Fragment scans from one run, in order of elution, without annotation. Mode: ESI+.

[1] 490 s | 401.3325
Mz:399.359 i:1000, Mz:381.349 i:824, Mz:291.269 i:600, Mz:133.103 i:448, Mz:382.352 i:448
Mz:145.098 i:376, Mz:177.126 i:376, Mz:135.116 i:352, Mz:165.158 i:344, Mz:399.304 i:304
Mz:383.357 i:288, Mz:159.115 i:272, Mz:171.115 i:272, Mz:95.084 i:264, Mz:383.323 i:264
Mz:119.085 i:256, Mz:187.148 i:240, Mz:365.312 i:240, Mz:171.141 i:216, Mz:107.048 i:208
Mz:105.072 i:200, Mz:130.076 i:200

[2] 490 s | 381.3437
Mz:159.114 i:1000, Mz:129.070 i:778, Mz:213.163 i:602, Mz:145.099 i:546, Mz:215.177 i:537
Mz:147.115 i:528, Mz:275.271 i:500, Mz:199.147 i:491, Mz:261.255 i:463, Mz:262.260 i:454
Mz:119.086 i:435, Mz:241.193 i:426, Mz:105.071 i:408, Mz:91.054 i:398, Mz:297.259 i:380
Mz:146.104 i:370, Mz:157.099 i:361, Mz:173.134 i:361, Mz:219.206 i:296, Mz:269.231 i:296
Mz:148.119 i:278, Mz:161.131 i:278

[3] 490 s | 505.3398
Mz:309.284 i:1000, Mz:467.363 i:500, Mz:468.377 i:287, Mz:167.108 i:269, Mz:184.104 i:269
Mz:503.367 i:259, Mz:105.070 i:250, Mz:491.290 i:241, Mz:149.130 i:231, Mz:187.130 i:231
Mz:107.085 i:222, Mz:111.116 i:222, Mz:251.160 i:222, Mz:279.232 i:213, Mz:137.093 i:204
Mz:358.350 i:204, Mz:371.299 i:204, Mz:503.333 i:204, Mz:109.100 i:194, Mz:133.098 i:194
Mz:199.131 i:194, Mz:119.084 i:185

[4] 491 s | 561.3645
Mz:559.390 i:1000, Mz:227.205 i:675, Mz:335.174 i:675, Mz:95.083 i:651, Mz:247.067 i:605
Mz:121.107 i:582, Mz:163.107 i:582, Mz:195.136 i:582, Mz:524.345 i:582, Mz:111.118 i:558
Mz:143.105 i:558, Mz:159.113 i:558, Mz:239.203 i:558, Mz:281.130 i:558, Mz:289.174 i:558
Mz:353.205 i:558, Mz:505.430 i:558, Mz:243.236 i:535, Mz:412.307 i:535, Mz:93.068 i:512
Mz:136.080 i:512, Mz:141.119 i:512

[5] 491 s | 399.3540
Mz:399.360 i:1000, Mz:381.350 i:932, Mz:382.353 i:382, Mz:159.116 i:246, Mz:213.163 i:186
Mz:191.144 i:167, Mz:107.083 i:130, Mz:163.110 i:130, Mz:149.133 i:116, Mz:173.130 i:114
Mz:177.125 i:114, Mz:119.085 i:111, Mz:166.130 i:109, Mz:273.219 i:106, Mz:383.357 i:106
Mz:123.113 i:104, Mz:233.223 i:104, Mz:339.304 i:104, Mz:241.194 i:99, Mz:133.103 i:97
Mz:175.146 i:97, Mz:227.177 i:97

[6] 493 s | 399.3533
Mz:381.350 i:1000, Mz:159.116 i:481, Mz:382.354 i:354, Mz:105.070 i:348, Mz:273.221 i:316
Mz:145.101 i:291, Mz:157.101 i:285, Mz:219.209 i:285, Mz:161.131 i:279, Mz:217.157 i:279
Mz:119.085 i:253, Mz:178.127 i:253, Mz:255.208 i:253, Mz:248.246 i:241, Mz:175.146 i:228
Mz:113.097 i:221, Mz:191.141 i:215, Mz:247.237 i:215, Mz:397.343 i:209, Mz:383.353 i:203
Mz:151.150 i:196, Mz:143.105 i:171

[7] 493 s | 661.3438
Mz:541.407 i:1000, Mz:467.373 i:582, Mz:651.464 i:391, Mz:659.480 i:378, Mz:142.938 i:360
Mz:542.410 i:302, Mz:265.102 i:244, Mz:653.444 i:236, Mz:221.139 i:213, Mz:613.341 i:204
Mz:650.976 i:200, Mz:341.343 i:191, Mz:651.973 i:173, Mz:377.226 i:169, Mz:402.296 i:169
Mz:283.109 i:164, Mz:468.379 i:156, Mz:581.408 i:156, Mz:589.484 i:151, Mz:652.469 i:147
Mz:434.805 i:138, Mz:581.456 i:138

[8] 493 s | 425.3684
Mz:407.366 i:1000, Mz:205.195 i:971, Mz:191.177 i:758, Mz:245.223 i:706, Mz:217.195 i:701
Mz:207.175 i:621, Mz:231.208 i:598, Mz:259.246 i:529, Mz:119.085 i:408, Mz:206.194 i:396
Mz:229.195 i:396, Mz:271.242 i:379, Mz:109.103 i:368, Mz:121.100 i:368, Mz:203.178 i:356
Mz:137.133 i:345, Mz:408.372 i:345, Mz:147.119 i:339, Mz:285.254 i:322, Mz:385.284 i:316
Mz:215.178 i:310, Mz:95.082 i:282

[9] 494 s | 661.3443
Mz:541.405 i:1000, Mz:542.409 i:422, Mz:195.059 i:237, Mz:239.087 i:213, Mz:659.469 i:213
Mz:439.389 i:183, Mz:287.148 i:146, Mz:265.101 i:139, Mz:557.401 i:139, Mz:582.491 i:135
Mz:497.381 i:123, Mz:650.973 i:123, Mz:142.937 i:114, Mz:243.119 i:93, Mz:300.283 i:88
Mz:421.377 i:86, Mz:457.405 i:86, Mz:498.378 i:86, Mz:581.395 i:86, Mz:351.259 i:84
Mz:133.083 i:81, Mz:265.171 i:79

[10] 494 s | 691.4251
Mz:125.095 i:1000, Mz:483.365 i:724, Mz:227.129 i:684, Mz:397.219 i:644, Mz:653.460 i:534
Mz:415.232 i:529, Mz:209.079 i:414, Mz:359.245 i:385, Mz:484.373 i:310, Mz:689.477 i:299
Mz:482.358 i:287, Mz:671.457 i:282, Mz:245.143 i:276, Mz:654.461 i:276, Mz:171.103 i:270
Mz:413.222 i:259, Mz:123.081 i:236, Mz:398.225 i:236, Mz:126.099 i:230, Mz:379.250 i:230
Mz:414.220 i:213, Mz:503.337 i:201

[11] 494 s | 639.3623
Mz:559.417 i:1000, Mz:560.421 i:402, Mz:561.423 i:104, Mz:628.953 i:103, Mz:637.464 i:100
Mz:503.315 i:50, Mz:221.137 i:48, Mz:629.951 i:46, Mz:333.182 i:35, Mz:341.351 i:33
Mz:631.439 i:33, Mz:629.458 i:31, Mz:133.082 i:29, Mz:311.223 i:29, Mz:515.381 i:29
Mz:295.186 i:28, Mz:631.936 i:28, Mz:177.110 i:27, Mz:505.293 i:27, Mz:313.275 i:26
Mz:604.429 i:26, Mz:356.219 i:26

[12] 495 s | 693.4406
Mz:691.441 i:1000, Mz:227.128 i:611, Mz:655.466 i:606, Mz:416.230 i:412, Mz:125.094 i:384
Mz:654.462 i:335, Mz:484.370 i:321, Mz:313.268 i:294, Mz:417.236 i:294, Mz:485.385 i:289
Mz:415.237 i:276, Mz:690.502 i:276, Mz:399.224 i:271, Mz:209.081 i:262, Mz:398.224 i:262
Mz:397.220 i:235, Mz:95.085 i:231, Mz:228.132 i:213, Mz:365.134 i:199, Mz:418.245 i:190
Mz:505.349 i:181, Mz:109.098 i:172

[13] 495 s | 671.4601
Mz:415.232 i:1000, Mz:227.127 i:897, Mz:397.221 i:888, Mz:653.461 i:831, Mz:483.367 i:746
Mz:416.235 i:313, Mz:654.466 i:283, Mz:398.225 i:278, Mz:484.370 i:230, Mz:125.094 i:183
Mz:189.109 i:136, Mz:228.131 i:136, Mz:655.467 i:100, Mz:171.103 i:85, Mz:107.084 i:76
Mz:245.141 i:73, Mz:97.099 i:64, Mz:153.089 i:49, Mz:229.132 i:49, Mz:399.224 i:48
Mz:417.239 i:48, Mz:671.464 i:43

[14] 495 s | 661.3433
Mz:541.403 i:1000, Mz:142.936 i:417, Mz:542.411 i:300, Mz:659.480 i:206, Mz:659.447 i:202
Mz:287.144 i:198, Mz:239.083 i:178, Mz:582.492 i:174, Mz:313.275 i:170, Mz:405.288 i:166
Mz:497.388 i:166, Mz:309.279 i:154, Mz:361.279 i:150, Mz:309.131 i:146, Mz:337.273 i:146
Mz:537.372 i:142, Mz:195.059 i:121, Mz:232.183 i:113, Mz:151.033 i:109, Mz:233.220 i:109
Mz:318.260 i:109, Mz:625.884 i:105

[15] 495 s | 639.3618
Mz:559.419 i:1000, Mz:560.419 i:434, Mz:555.468 i:152, Mz:637.453 i:101, Mz:561.421 i:94
Mz:211.169 i:79, Mz:419.781 i:69, Mz:442.375 i:69, Mz:341.364 i:58, Mz:113.039 i:54
Mz:289.193 i:52, Mz:331.174 i:52, Mz:365.130 i:52, Mz:381.225 i:52, Mz:637.065 i:52
Mz:99.041 i:49, Mz:137.096 i:49, Mz:143.108 i:49, Mz:191.108 i:49, Mz:210.081 i:49
Mz:309.273 i:49, Mz:325.135 i:49

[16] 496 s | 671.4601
Mz:415.230 i:1000, Mz:397.220 i:980, Mz:483.367 i:892, Mz:227.126 i:782, Mz:653.459 i:678
Mz:484.369 i:491, Mz:654.463 i:403, Mz:125.095 i:346, Mz:416.236 i:293, Mz:245.138 i:200
Mz:398.225 i:178, Mz:485.379 i:172, Mz:637.464 i:126, Mz:655.461 i:123, Mz:97.101 i:117
Mz:171.101 i:117, Mz:126.099 i:104, Mz:399.224 i:104, Mz:109.063 i:95, Mz:135.083 i:95
Mz:98.102 i:90, Mz:107.085 i:84

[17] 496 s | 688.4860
Mz:397.222 i:1000, Mz:415.231 i:920, Mz:227.127 i:649, Mz:653.461 i:520, Mz:654.465 i:363
Mz:483.365 i:353, Mz:125.096 i:204, Mz:484.371 i:175, Mz:416.241 i:155, Mz:228.128 i:135
Mz:97.101 i:129, Mz:313.282 i:119, Mz:171.104 i:117, Mz:201.127 i:109, Mz:655.460 i:105
Mz:398.222 i:103, Mz:417.231 i:89, Mz:245.137 i:85, Mz:485.374 i:85, Mz:685.502 i:77
Mz:153.089 i:67, Mz:684.511 i:67

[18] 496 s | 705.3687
Mz:365.135 i:1000, Mz:585.429 i:730, Mz:586.438 i:403, Mz:366.134 i:301, Mz:605.452 i:173
Mz:239.085 i:148, Mz:604.451 i:128, Mz:142.939 i:105, Mz:541.419 i:105, Mz:602.431 i:102
Mz:703.617 i:99, Mz:702.518 i:91, Mz:243.125 i:88, Mz:362.271 i:88, Mz:587.509 i:88
Mz:606.440 i:88, Mz:295.234 i:85, Mz:323.253 i:82, Mz:405.295 i:82, Mz:702.626 i:82
Mz:233.177 i:80, Mz:565.400 i:80

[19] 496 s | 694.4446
Mz:509.381 i:1000, Mz:691.481 i:660, Mz:692.487 i:479, Mz:227.127 i:457, Mz:125.096 i:436
Mz:379.245 i:404, Mz:679.477 i:393, Mz:298.738 i:330, Mz:361.240 i:330, Mz:511.397 i:298
Mz:680.476 i:298, Mz:207.164 i:276, Mz:299.199 i:276, Mz:386.257 i:276, Mz:172.141 i:266
Mz:468.366 i:266, Mz:691.423 i:255, Mz:122.105 i:245, Mz:270.711 i:245, Mz:307.178 i:245
Mz:325.120 i:245, Mz:91.055 i:234

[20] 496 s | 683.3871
Mz:603.443 i:1000, Mz:604.443 i:328, Mz:365.134 i:136, Mz:415.230 i:117, Mz:366.136 i:111
Mz:605.451 i:102, Mz:105.070 i:98, Mz:139.077 i:98, Mz:681.575 i:94, Mz:680.538 i:87
Mz:227.128 i:81, Mz:337.107 i:77, Mz:681.510 i:70, Mz:601.500 i:64, Mz:123.084 i:60
Mz:323.205 i:60, Mz:549.175 i:58, Mz:559.407 i:58, Mz:606.444 i:58, Mz:216.182 i:55
Mz:240.169 i:55, Mz:483.365 i:55

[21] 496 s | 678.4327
Mz:365.135 i:1000, Mz:598.487 i:957, Mz:337.101 i:484, Mz:599.488 i:428, Mz:581.457 i:353
Mz:603.443 i:337, Mz:675.450 i:290, Mz:133.083 i:167, Mz:141.110 i:167, Mz:676.490 i:143
Mz:366.134 i:135, Mz:675.468 i:135, Mz:663.457 i:123, Mz:600.496 i:119, Mz:521.381 i:115
Mz:323.159 i:111, Mz:346.234 i:111, Mz:676.585 i:111, Mz:363.234 i:107, Mz:582.464 i:107
Mz:662.481 i:107, Mz:409.220 i:103

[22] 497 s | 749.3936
Mz:629.459 i:1000, Mz:648.466 i:724, Mz:630.459 i:588, Mz:231.194 i:552, Mz:173.151 i:422
Mz:649.478 i:365, Mz:185.129 i:344, Mz:298.736 i:318, Mz:269.714 i:229, Mz:328.257 i:229
Mz:237.067 i:224, Mz:369.244 i:208, Mz:647.468 i:198, Mz:115.076 i:182, Mz:115.111 i:182
Mz:289.240 i:182, Mz:239.082 i:172, Mz:347.276 i:167, Mz:283.115 i:161, Mz:299.729 i:161
Mz:632.457 i:161, Mz:747.425 i:161

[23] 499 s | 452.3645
Mz:434.361 i:1000, Mz:452.371 i:524, Mz:415.358 i:258, Mz:435.363 i:171, Mz:105.066 i:110
Mz:416.356 i:102, Mz:449.329 i:102, Mz:196.134 i:100, Mz:124.076 i:97, Mz:150.127 i:91
Mz:450.333 i:84, Mz:135.115 i:74, Mz:134.091 i:61, Mz:373.347 i:61, Mz:113.067 i:56
Mz:121.096 i:56, Mz:127.114 i:54, Mz:151.110 i:54, Mz:180.140 i:54, Mz:435.300 i:54
Mz:449.499 i:54, Mz:110.060 i:52

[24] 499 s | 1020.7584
Mz:1020.772 i:1000, Mz:115.113 i:57, Mz:1003.745 i:49, Mz:131.048 i:46, Mz:303.087 i:41
Mz:309.160 i:40, Mz:231.193 i:38, Mz:247.192 i:38, Mz:347.276 i:38, Mz:513.390 i:38
Mz:249.200 i:37, Mz:319.037 i:37, Mz:173.155 i:35, Mz:436.402 i:35, Mz:474.791 i:35
Mz:978.721 i:35, Mz:312.107 i:34, Mz:367.215 i:34, Mz:381.159 i:34, Mz:395.284 i:34
Mz:439.347 i:34, Mz:123.082 i:32

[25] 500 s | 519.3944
Mz:510.889 i:1000, Mz:519.401 i:743, Mz:173.153 i:648, Mz:511.401 i:588, Mz:513.372 i:500
Mz:269.718 i:358, Mz:511.902 i:351, Mz:243.170 i:324, Mz:272.188 i:318, Mz:313.283 i:257
Mz:117.091 i:250, Mz:314.278 i:250, Mz:499.406 i:243, Mz:501.393 i:209, Mz:313.194 i:189
Mz:517.333 i:189, Mz:302.208 i:182, Mz:393.752 i:176, Mz:414.817 i:176, Mz:244.191 i:169
Mz:168.189 i:162, Mz:209.117 i:162

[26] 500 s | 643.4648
Mz:387.236 i:1000, Mz:625.466 i:839, Mz:369.225 i:743, Mz:227.127 i:686, Mz:483.365 i:671
Mz:455.369 i:480, Mz:245.137 i:438, Mz:626.470 i:394, Mz:484.369 i:381, Mz:313.271 i:310
Mz:125.095 i:280, Mz:388.238 i:265, Mz:456.375 i:228, Mz:370.228 i:174, Mz:126.098 i:133
Mz:643.468 i:107, Mz:314.208 i:104, Mz:627.478 i:97, Mz:485.365 i:96, Mz:241.144 i:84
Mz:97.099 i:76, Mz:367.201 i:74

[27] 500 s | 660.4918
Mz:387.234 i:1000, Mz:625.465 i:951, Mz:483.366 i:736, Mz:227.126 i:572, Mz:369.224 i:482
Mz:455.370 i:447, Mz:626.469 i:352, Mz:125.098 i:343, Mz:245.137 i:283, Mz:643.473 i:278
Mz:388.242 i:275, Mz:313.271 i:261, Mz:484.371 i:232, Mz:97.101 i:196, Mz:314.278 i:193
Mz:456.374 i:147, Mz:627.465 i:142, Mz:105.069 i:139, Mz:228.131 i:128, Mz:641.557 i:128
Mz:126.095 i:114, Mz:107.087 i:112

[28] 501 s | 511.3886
Mz:509.366 i:1000, Mz:173.152 i:722, Mz:289.238 i:666, Mz:493.391 i:648, Mz:256.168 i:574
Mz:255.160 i:555, Mz:178.113 i:537, Mz:135.080 i:518, Mz:148.933 i:500, Mz:189.113 i:500
Mz:231.196 i:500, Mz:252.209 i:500, Mz:243.161 i:481, Mz:170.107 i:463, Mz:329.209 i:463
Mz:111.082 i:444, Mz:133.082 i:444, Mz:161.100 i:444, Mz:201.124 i:444, Mz:233.171 i:426
Mz:426.302 i:426, Mz:171.102 i:407

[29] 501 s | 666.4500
Mz:663.479 i:1000, Mz:177.088 i:813, Mz:599.416 i:521, Mz:664.478 i:510, Mz:213.110 i:417
Mz:252.124 i:417, Mz:485.355 i:417, Mz:664.562 i:385, Mz:635.472 i:333, Mz:141.112 i:312
Mz:159.117 i:312, Mz:217.121 i:312, Mz:365.142 i:312, Mz:227.200 i:292, Mz:229.139 i:292
Mz:311.279 i:292, Mz:327.757 i:292, Mz:209.085 i:281, Mz:149.091 i:271, Mz:272.198 i:271
Mz:135.117 i:260, Mz:173.152 i:260

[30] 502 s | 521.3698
Mz:173.153 i:1000, Mz:519.364 i:782, Mz:145.098 i:600, Mz:342.301 i:527, Mz:295.226 i:491
Mz:124.081 i:455, Mz:185.120 i:455, Mz:518.332 i:455, Mz:161.095 i:436, Mz:175.138 i:436
Mz:232.195 i:436, Mz:269.721 i:436, Mz:117.089 i:418, Mz:127.073 i:418, Mz:193.119 i:418
Mz:249.225 i:418, Mz:377.317 i:418, Mz:519.798 i:418, Mz:165.081 i:400, Mz:315.281 i:400
Mz:481.324 i:400, Mz:163.105 i:382

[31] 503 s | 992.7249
Mz:975.724 i:1000, Mz:988.660 i:912, Mz:907.117 i:853, Mz:989.654 i:823, Mz:938.772 i:764
Mz:990.753 i:735, Mz:405.236 i:706, Mz:734.467 i:706, Mz:251.235 i:677, Mz:161.108 i:647
Mz:249.150 i:647, Mz:343.218 i:647, Mz:363.218 i:647, Mz:549.418 i:647, Mz:127.147 i:618
Mz:211.111 i:618, Mz:257.162 i:618, Mz:313.197 i:618, Mz:316.270 i:618, Mz:369.279 i:618
Mz:521.300 i:618, Mz:687.358 i:618

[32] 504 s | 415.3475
Mz:103.050 i:1000, Mz:323.285 i:706, Mz:399.367 i:706, Mz:95.052 i:549, Mz:141.070 i:529
Mz:131.084 i:510, Mz:413.377 i:510, Mz:107.085 i:490, Mz:121.066 i:490, Mz:213.166 i:471
Mz:175.108 i:451, Mz:135.082 i:431, Mz:241.200 i:431, Mz:254.196 i:431, Mz:345.339 i:431
Mz:237.221 i:412, Mz:239.181 i:412, Mz:412.344 i:412, Mz:129.071 i:392, Mz:145.098 i:392
Mz:157.102 i:392, Mz:161.100 i:392

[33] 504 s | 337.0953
Mz:321.314 i:1000, Mz:125.131 i:800, Mz:303.306 i:709, Mz:254.260 i:564, Mz:335.212 i:455
Mz:181.157 i:418, Mz:272.868 i:400, Mz:195.172 i:382, Mz:265.263 i:382, Mz:135.117 i:364
Mz:149.130 i:364, Mz:263.233 i:364, Mz:286.173 i:364, Mz:240.237 i:346, Mz:304.293 i:255

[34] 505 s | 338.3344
Mz:321.313 i:1000, Mz:135.115 i:539, Mz:303.301 i:461, Mz:254.247 i:275, Mz:125.132 i:253
Mz:296.291 i:253, Mz:111.114 i:242, Mz:121.099 i:219, Mz:184.167 i:219, Mz:149.133 i:213
Mz:226.208 i:185, Mz:336.230 i:174, Mz:198.184 i:168, Mz:167.182 i:163, Mz:151.154 i:157
Mz:156.140 i:157, Mz:194.207 i:152, Mz:208.209 i:152, Mz:240.235 i:152, Mz:125.095 i:146
Mz:322.324 i:146, Mz:151.096 i:140

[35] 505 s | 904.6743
Mz:887.666 i:1000, Mz:902.685 i:900, Mz:231.160 i:760, Mz:901.588 i:720, Mz:888.692 i:580
Mz:135.002 i:560, Mz:619.291 i:560, Mz:197.107 i:540, Mz:295.124 i:540, Mz:365.130 i:540
Mz:901.630 i:540, Mz:125.100 i:520, Mz:177.111 i:500, Mz:283.257 i:480, Mz:589.357 i:460
Mz:902.613 i:460, Mz:121.099 i:440, Mz:241.159 i:440, Mz:547.304 i:440, Mz:587.394 i:440
Mz:901.163 i:440, Mz:185.147 i:420

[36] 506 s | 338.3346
Mz:321.313 i:1000, Mz:303.305 i:431, Mz:170.153 i:330, Mz:125.133 i:280, Mz:322.316 i:266
Mz:163.146 i:262, Mz:121.100 i:257, Mz:156.136 i:243, Mz:254.243 i:239, Mz:279.303 i:216
Mz:123.114 i:193, Mz:128.107 i:193, Mz:114.094 i:188, Mz:97.101 i:184, Mz:153.125 i:174
Mz:240.233 i:174, Mz:212.197 i:165, Mz:268.265 i:147, Mz:184.165 i:138, Mz:226.215 i:138
Mz:282.281 i:133, Mz:111.118 i:129

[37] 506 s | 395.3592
Mz:395.365 i:1000, Mz:145.101 i:129, Mz:159.117 i:104, Mz:133.100 i:78, Mz:227.177 i:58
Mz:275.273 i:54, Mz:91.053 i:53, Mz:199.148 i:52, Mz:283.238 i:50, Mz:161.130 i:48
Mz:289.286 i:47, Mz:105.068 i:45, Mz:117.071 i:45, Mz:157.099 i:44, Mz:185.128 i:44
Mz:201.164 i:43, Mz:146.107 i:42, Mz:147.115 i:42, Mz:130.079 i:41, Mz:241.191 i:39
Mz:142.077 i:37, Mz:213.162 i:35

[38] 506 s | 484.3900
Mz:211.131 i:1000, Mz:193.122 i:277, Mz:212.136 i:170, Mz:175.112 i:99, Mz:194.123 i:68
Mz:133.100 i:64, Mz:119.083 i:56, Mz:157.103 i:41, Mz:129.052 i:40, Mz:109.098 i:36
Mz:125.062 i:36, Mz:99.041 i:34, Mz:484.396 i:29, Mz:141.115 i:28, Mz:101.057 i:27
Mz:241.178 i:27, Mz:141.091 i:25, Mz:325.733 i:25, Mz:97.067 i:24, Mz:105.069 i:24
Mz:117.056 i:24, Mz:176.115 i:24

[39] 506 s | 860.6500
Mz:843.644 i:1000, Mz:844.637 i:685, Mz:227.123 i:471, Mz:133.085 i:457, Mz:591.366 i:443
Mz:519.369 i:428, Mz:858.645 i:428, Mz:177.111 i:414, Mz:490.373 i:400, Mz:483.241 i:371
Mz:121.098 i:343, Mz:227.181 i:343, Mz:313.975 i:343, Mz:351.171 i:343, Mz:370.188 i:343
Mz:503.293 i:329, Mz:520.370 i:329, Mz:125.100 i:314, Mz:173.150 i:314, Mz:194.132 i:314
Mz:197.230 i:314, Mz:563.482 i:314

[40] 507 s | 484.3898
Mz:211.131 i:1000, Mz:212.135 i:230, Mz:193.120 i:153, Mz:175.110 i:150, Mz:133.102 i:114
Mz:129.054 i:106, Mz:99.043 i:97, Mz:105.069 i:85, Mz:131.082 i:68, Mz:194.125 i:66
Mz:196.142 i:65, Mz:470.373 i:58, Mz:195.133 i:48, Mz:113.057 i:46, Mz:283.185 i:46
Mz:119.086 i:44, Mz:185.084 i:43, Mz:211.024 i:39, Mz:413.345 i:39, Mz:482.376 i:39
Mz:135.105 i:37, Mz:142.076 i:37

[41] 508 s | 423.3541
Mz:327.267 i:1000, Mz:339.266 i:348, Mz:219.174 i:278, Mz:328.271 i:266, Mz:217.192 i:233
Mz:121.100 i:200, Mz:205.193 i:170, Mz:119.085 i:124, Mz:107.084 i:118, Mz:147.116 i:114
Mz:135.116 i:105, Mz:340.271 i:100, Mz:105.068 i:99, Mz:193.159 i:97, Mz:259.206 i:97
Mz:95.085 i:93, Mz:313.252 i:90, Mz:109.101 i:89, Mz:205.158 i:87, Mz:133.101 i:87
Mz:191.177 i:84, Mz:231.208 i:74

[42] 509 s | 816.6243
Mz:477.351 i:1000, Mz:799.617 i:841, Mz:800.628 i:670, Mz:814.653 i:373, Mz:479.350 i:341
Mz:131.087 i:330, Mz:117.093 i:319, Mz:813.519 i:319, Mz:385.370 i:309, Mz:365.136 i:298
Mz:352.716 i:287, Mz:801.566 i:277, Mz:133.084 i:255, Mz:814.571 i:255, Mz:177.110 i:245
Mz:212.176 i:245, Mz:338.165 i:245, Mz:340.725 i:245, Mz:485.349 i:245, Mz:325.171 i:234
Mz:439.365 i:234, Mz:813.568 i:234

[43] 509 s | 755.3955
Mz:365.135 i:1000, Mz:366.139 i:300, Mz:173.155 i:222, Mz:752.062 i:156, Mz:752.587 i:101
Mz:753.498 i:82, Mz:751.564 i:80, Mz:117.091 i:76, Mz:367.140 i:76, Mz:501.282 i:76
Mz:371.239 i:63, Mz:573.109 i:61, Mz:272.198 i:59, Mz:231.201 i:57, Mz:752.541 i:57
Mz:214.154 i:55, Mz:151.118 i:53, Mz:186.119 i:53, Mz:227.139 i:53, Mz:604.889 i:53
Mz:690.891 i:53, Mz:746.043 i:53

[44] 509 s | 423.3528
Mz:327.267 i:1000, Mz:339.268 i:457, Mz:219.173 i:312, Mz:328.267 i:292, Mz:107.086 i:223
Mz:205.195 i:201, Mz:271.243 i:194, Mz:121.099 i:185, Mz:217.194 i:185, Mz:149.132 i:163
Mz:185.134 i:163, Mz:201.163 i:161, Mz:109.100 i:158, Mz:191.182 i:143, Mz:193.155 i:132
Mz:119.085 i:129, Mz:145.099 i:129, Mz:137.131 i:127, Mz:231.207 i:123, Mz:133.101 i:118
Mz:205.158 i:116, Mz:105.068 i:107

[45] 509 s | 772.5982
Mz:755.585 i:1000, Mz:133.087 i:919, Mz:756.589 i:837, Mz:341.342 i:593, Mz:177.111 i:488
Mz:503.299 i:488, Mz:757.596 i:488, Mz:431.310 i:465, Mz:309.184 i:453, Mz:365.139 i:384
Mz:145.834 i:372, Mz:347.241 i:372, Mz:217.075 i:349, Mz:427.351 i:349, Mz:267.160 i:337
Mz:377.214 i:337, Mz:214.126 i:302, Mz:720.514 i:302, Mz:147.119 i:291, Mz:151.113 i:291
Mz:769.593 i:291, Mz:111.082 i:279

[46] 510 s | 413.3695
Mz:395.364 i:1000, Mz:413.376 i:639, Mz:159.116 i:329, Mz:411.359 i:314, Mz:411.315 i:263
Mz:396.373 i:249, Mz:177.128 i:162, Mz:301.142 i:155, Mz:157.098 i:152, Mz:141.067 i:148
Mz:161.133 i:148, Mz:149.132 i:137, Mz:213.164 i:126, Mz:175.146 i:116, Mz:239.126 i:116
Mz:367.335 i:116, Mz:233.184 i:108, Mz:107.085 i:101, Mz:225.163 i:101, Mz:231.176 i:101
Mz:343.273 i:101, Mz:121.099 i:97

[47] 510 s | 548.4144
Mz:539.911 i:1000, Mz:540.414 i:535, Mz:295.225 i:478, Mz:542.389 i:306, Mz:173.154 i:227
Mz:540.914 i:209, Mz:277.214 i:162, Mz:115.111 i:146, Mz:327.759 i:130, Mz:533.454 i:130
Mz:243.174 i:120, Mz:541.418 i:111, Mz:542.893 i:111, Mz:231.192 i:108, Mz:301.218 i:94
Mz:269.722 i:76, Mz:299.242 i:69, Mz:534.453 i:69, Mz:174.155 i:63, Mz:543.388 i:62
Mz:241.198 i:61, Mz:272.195 i:61

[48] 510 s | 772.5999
Mz:755.597 i:1000, Mz:770.584 i:588, Mz:121.101 i:573, Mz:757.517 i:500, Mz:769.532 i:456
Mz:757.595 i:441, Mz:555.516 i:426, Mz:503.303 i:412, Mz:125.100 i:397, Mz:227.201 i:382
Mz:151.113 i:368, Mz:211.111 i:368, Mz:111.081 i:353, Mz:519.309 i:353, Mz:265.166 i:338
Mz:328.243 i:338, Mz:423.336 i:338, Mz:564.328 i:338, Mz:149.125 i:323, Mz:153.094 i:323
Mz:184.076 i:323, Mz:193.112 i:323

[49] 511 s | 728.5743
Mz:711.552 i:1000, Mz:337.103 i:401, Mz:227.131 i:297, Mz:712.563 i:297, Mz:459.270 i:225
Mz:309.194 i:220, Mz:365.132 i:203, Mz:713.572 i:198, Mz:221.139 i:192, Mz:484.371 i:181
Mz:177.110 i:170, Mz:522.385 i:170, Mz:453.251 i:165, Mz:726.509 i:165, Mz:483.364 i:159
Mz:179.107 i:154, Mz:254.142 i:154, Mz:725.587 i:154, Mz:561.314 i:148, Mz:726.577 i:143
Mz:141.112 i:137, Mz:209.119 i:137

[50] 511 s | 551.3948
Mz:548.926 i:1000, Mz:548.426 i:847, Mz:295.226 i:623, Mz:549.429 i:542, Mz:540.411 i:523
Mz:277.216 i:486, Mz:539.912 i:467, Mz:173.153 i:424, Mz:542.386 i:355, Mz:115.112 i:302
Mz:270.217 i:265, Mz:543.392 i:240, Mz:296.229 i:234, Mz:549.374 i:231, Mz:542.892 i:218
Mz:291.216 i:215, Mz:540.915 i:206, Mz:117.089 i:171, Mz:533.459 i:134, Mz:297.232 i:131
Mz:330.242 i:131, Mz:231.196 i:128

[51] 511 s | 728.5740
Mz:453.247 i:1000, Mz:711.561 i:839, Mz:712.561 i:674, Mz:710.489 i:554, Mz:227.126 i:477
Mz:726.515 i:472, Mz:521.382 i:420, Mz:691.472 i:409, Mz:483.369 i:373, Mz:454.250 i:301
Mz:249.105 i:295, Mz:338.104 i:275, Mz:455.247 i:264, Mz:484.375 i:264, Mz:713.563 i:228
Mz:181.126 i:218, Mz:709.480 i:218, Mz:459.274 i:207, Mz:725.505 i:202, Mz:337.097 i:197
Mz:133.086 i:192, Mz:419.296 i:181

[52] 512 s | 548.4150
Mz:539.913 i:1000, Mz:540.412 i:653, Mz:542.390 i:331, Mz:269.718 i:329, Mz:542.887 i:326
Mz:173.151 i:282, Mz:540.913 i:199, Mz:115.112 i:197, Mz:214.154 i:164, Mz:301.216 i:150
Mz:330.243 i:123, Mz:272.198 i:113, Mz:545.373 i:109, Mz:385.798 i:102, Mz:356.781 i:97
Mz:389.252 i:74, Mz:546.400 i:74, Mz:298.743 i:72, Mz:347.285 i:72, Mz:179.011 i:62
Mz:215.124 i:62, Mz:223.130 i:62

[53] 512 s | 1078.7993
Mz:1078.815 i:1000, Mz:115.110 i:108, Mz:173.154 i:80, Mz:1076.786 i:75, Mz:613.387 i:56
Mz:1062.843 i:56, Mz:168.086 i:52, Mz:233.186 i:52, Mz:1076.723 i:52, Mz:117.089 i:49
Mz:163.107 i:49, Mz:193.116 i:49, Mz:202.079 i:49, Mz:209.154 i:49, Mz:240.141 i:49
Mz:489.383 i:49, Mz:552.339 i:49, Mz:363.085 i:47, Mz:231.198 i:45, Mz:589.406 i:45
Mz:719.500 i:45, Mz:289.235 i:43

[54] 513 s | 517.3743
Mz:515.369 i:1000, Mz:233.115 i:770, Mz:151.075 i:414, Mz:261.142 i:403, Mz:234.122 i:322
Mz:312.311 i:322, Mz:131.085 i:299, Mz:123.076 i:287, Mz:470.343 i:276, Mz:481.390 i:276
Mz:141.093 i:264, Mz:262.173 i:264, Mz:341.305 i:264, Mz:126.062 i:253, Mz:139.072 i:253
Mz:262.145 i:253, Mz:489.366 i:253, Mz:205.154 i:241, Mz:311.290 i:241, Mz:498.450 i:241
Mz:145.101 i:230, Mz:233.174 i:230

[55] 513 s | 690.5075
Mz:690.518 i:1000, Mz:688.501 i:143, Mz:413.252 i:115, Mz:131.085 i:105, Mz:311.304 i:105
Mz:234.156 i:101, Mz:135.115 i:98, Mz:686.567 i:98, Mz:688.449 i:98, Mz:201.167 i:91
Mz:233.080 i:91, Mz:391.727 i:91, Mz:225.166 i:84, Mz:443.395 i:84, Mz:562.411 i:84
Mz:141.114 i:80, Mz:227.120 i:80, Mz:245.068 i:80, Mz:355.308 i:80, Mz:469.374 i:80
Mz:151.042 i:77, Mz:229.187 i:77

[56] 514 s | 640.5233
Mz:623.509 i:1000, Mz:624.509 i:453, Mz:371.225 i:224, Mz:133.086 i:121, Mz:265.163 i:117
Mz:625.509 i:112, Mz:579.482 i:110, Mz:341.338 i:105, Mz:221.137 i:98, Mz:283.168 i:87
Mz:95.085 i:80, Mz:177.113 i:78, Mz:297.314 i:78, Mz:535.463 i:78, Mz:386.378 i:73
Mz:229.155 i:69, Mz:243.133 i:69, Mz:273.186 i:69, Mz:342.343 i:69, Mz:605.529 i:69
Mz:603.457 i:64, Mz:621.437 i:64

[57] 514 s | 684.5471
Mz:684.557 i:1000, Mz:667.528 i:445, Mz:401.214 i:213, Mz:511.404 i:205, Mz:402.220 i:154
Mz:668.535 i:154, Mz:227.124 i:146, Mz:383.200 i:142, Mz:667.481 i:138, Mz:681.556 i:138
Mz:155.103 i:114, Mz:139.103 i:110, Mz:425.343 i:110, Mz:669.522 i:110, Mz:407.367 i:106
Mz:361.230 i:102, Mz:281.123 i:98, Mz:267.157 i:94, Mz:280.231 i:94, Mz:293.184 i:94
Mz:327.260 i:94, Mz:423.271 i:94

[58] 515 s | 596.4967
Mz:579.482 i:1000, Mz:580.481 i:260, Mz:385.371 i:184, Mz:133.087 i:172, Mz:327.200 i:147
Mz:177.111 i:114, Mz:581.486 i:88, Mz:341.343 i:87, Mz:328.195 i:73, Mz:225.259 i:69
Mz:508.441 i:69, Mz:157.123 i:67, Mz:405.349 i:61, Mz:563.420 i:60, Mz:265.163 i:54
Mz:561.450 i:52, Mz:386.377 i:51, Mz:357.334 i:48, Mz:491.424 i:48, Mz:112.085 i:43
Mz:577.475 i:42, Mz:594.503 i:40

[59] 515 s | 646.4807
Mz:646.486 i:1000, Mz:309.277 i:437, Mz:337.101 i:405, Mz:455.372 i:317, Mz:441.361 i:270
Mz:593.443 i:246, Mz:609.462 i:230, Mz:95.085 i:222, Mz:336.234 i:214, Mz:215.183 i:206
Mz:302.195 i:206, Mz:459.353 i:206, Mz:311.223 i:198, Mz:321.296 i:198, Mz:459.306 i:198
Mz:627.467 i:198, Mz:214.152 i:191, Mz:249.106 i:191, Mz:301.224 i:191, Mz:477.359 i:191
Mz:93.070 i:183, Mz:136.082 i:183

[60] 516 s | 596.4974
Mz:579.481 i:1000, Mz:580.484 i:409, Mz:327.200 i:192, Mz:133.085 i:160, Mz:177.112 i:144
Mz:341.341 i:110, Mz:221.135 i:94, Mz:581.488 i:82, Mz:385.367 i:80, Mz:594.440 i:57
Mz:265.168 i:55, Mz:342.341 i:51, Mz:386.368 i:47, Mz:297.316 i:46, Mz:423.354 i:46
Mz:405.343 i:45, Mz:582.507 i:45, Mz:594.397 i:43, Mz:309.176 i:40, Mz:491.432 i:39
Mz:195.123 i:36, Mz:97.063 i:35

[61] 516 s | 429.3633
Mz:411.358 i:1000, Mz:393.352 i:400, Mz:427.356 i:386, Mz:145.098 i:364, Mz:159.115 i:300
Mz:175.112 i:293, Mz:121.101 i:286, Mz:107.085 i:264, Mz:211.146 i:257, Mz:111.116 i:250
Mz:412.361 i:250, Mz:427.295 i:250, Mz:384.376 i:243, Mz:409.342 i:236, Mz:215.175 i:229
Mz:229.157 i:229, Mz:141.090 i:221, Mz:295.230 i:214, Mz:383.364 i:214, Mz:204.178 i:200
Mz:313.261 i:200, Mz:248.175 i:193

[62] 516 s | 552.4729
Mz:535.454 i:1000, Mz:283.175 i:289, Mz:536.455 i:225, Mz:537.465 i:170, Mz:133.085 i:94
Mz:277.180 i:79, Mz:179.102 i:70, Mz:284.180 i:69, Mz:295.192 i:69, Mz:139.072 i:67
Mz:447.393 i:64, Mz:298.322 i:60, Mz:243.186 i:53, Mz:297.310 i:53, Mz:341.341 i:53
Mz:117.093 i:50, Mz:177.113 i:50, Mz:207.098 i:50, Mz:549.398 i:50, Mz:214.155 i:48
Mz:139.100 i:45, Mz:131.082 i:43

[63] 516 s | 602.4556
Mz:365.133 i:1000, Mz:414.383 i:967, Mz:462.340 i:871, Mz:571.423 i:871, Mz:328.250 i:806
Mz:173.137 i:741, Mz:209.140 i:741, Mz:109.100 i:710, Mz:161.100 i:710, Mz:180.980 i:710
Mz:207.123 i:710, Mz:313.275 i:710, Mz:313.313 i:710, Mz:405.312 i:710, Mz:301.179 i:677
Mz:367.131 i:677, Mz:384.374 i:677, Mz:562.265 i:677, Mz:600.438 i:677, Mz:202.121 i:645
Mz:277.230 i:645, Mz:287.203 i:645

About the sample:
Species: Homo sapiens
Instrument: maXis
Material: skin swab
Dataset: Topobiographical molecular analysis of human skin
